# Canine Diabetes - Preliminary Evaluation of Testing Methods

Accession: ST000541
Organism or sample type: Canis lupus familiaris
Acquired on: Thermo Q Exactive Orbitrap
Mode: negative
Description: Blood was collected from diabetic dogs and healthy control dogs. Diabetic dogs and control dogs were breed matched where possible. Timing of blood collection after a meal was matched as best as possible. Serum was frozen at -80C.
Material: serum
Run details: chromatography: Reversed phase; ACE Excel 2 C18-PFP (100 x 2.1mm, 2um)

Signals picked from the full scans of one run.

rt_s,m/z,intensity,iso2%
791,266.103,9.6e4,-
791,295.228,3.3e5,-
792,104.954,1.2e5,-
792,242.943,9.6e4,-
793,614.346,5.0e5,9
794,102.957,3.3e5,-
794,277.181,2.5e5,-
794,319.228,7.6e4,-
795,452.278,3.6e5,3
795,119.947,8.0e4,-
795,164.927,7.5e4,-
795,526.294,3.8e5,-
795,552.330,1.7e5,-
796,313.238,1.1e5,-
796,271.228,2.8e5,-
797,90.933,8.5e4,-
797,248.960,1.5e5,-
797,146.966,8.8e4,-
798,260.916,1.4e5,-
798,189.931,1.8e5,-
799,590.346,2.8e5,7
800,682.333,1.2e5,-
800,297.153,4.1e5,-
800,300.067,9.7e4,-
800,686.276,8.4e4,-
802,530.302,3.1e5,-
802,608.318,4.7e5,6
802,612.261,3.7e5,12
802,502.294,1.2e5,-
803,532.299,1.1e5,-
803,112.999,1.3e5,-
804,269.131,1.5e5,-
804,311.223,5.8e5,3
805,894.548,8.2e4,-
806,194.906,1.2e5,-
806,136.891,3.9e5,-
806,520.265,1.7e5,-
807,552.203,1.3e5,14
807,112.999,1.3e5,-
807,89.024,1.2e5,-
808,160.935,3.7e5,-
808,478.294,2.7e5,-
808,658.334,9.7e4,-
808,217.854,7.3e4,-
808,174.887,1.1e5,-
808,362.875,8.1e4,-
809,138.891,8.2e4,-
809,116.962,7.3e4,-
809,216.853,2.9e5,-
809,747.566,8.9e4,-
809,184.916,3.8e5,-
809,218.853,1.6e5,-
809,102.933,1.6e5,-
809,256.846,1.1e5,-
809,159.939,9.7e4,-
810,526.294,1.3e5,-
810,309.174,1.6e5,-
811,295.228,1.3e5,-
812,345.132,9.1e4,-
812,676.307,1.1e5,-
812,772.475,7.5e4,-
812,688.261,1.3e5,-
813,297.243,9.8e4,-
813,112.999,1.3e5,-
813,130.936,8.3e4,-
813,480.304,4.9e5,-
813,118.924,8.5e4,-
813,196.025,1.2e5,-
814,481.309,1.5e5,-
814,147.927,1.1e5,-
814,163.063,8.6e4,-
815,614.346,1.9e5,12
815,680.248,9.6e4,-
815,598.291,8.1e4,-
815,638.278,8.1e4,-
816,528.310,2.6e5,-
816,295.228,1.0e5,-
817,269.176,1.0e5,-
817,353.200,9.6e4,-
818,546.281,9.4e4,-
818,578.219,8.5e4,19
819,212.911,7.4e4,-
820,104.954,1.1e5,-
820,248.960,1.2e5,-
821,102.933,1.6e5,-
821,590.346,8.9e4,-
821,616.362,3.6e5,11
821,116.962,8.2e4,-
823,112.999,1.2e5,-
823,98.939,1.5e5,-
823,116.895,8.7e4,-
823,528.309,3.5e5,-
824,556.317,5.3e5,34
825,163.063,7.5e4,-
825,506.319,1.8e5,-
825,714.277,9.6e4,48
825,706.264,9.8e4,21
825,702.322,8.1e4,-
827,526.351,4.5e5,7
827,98.939,1.4e5,-
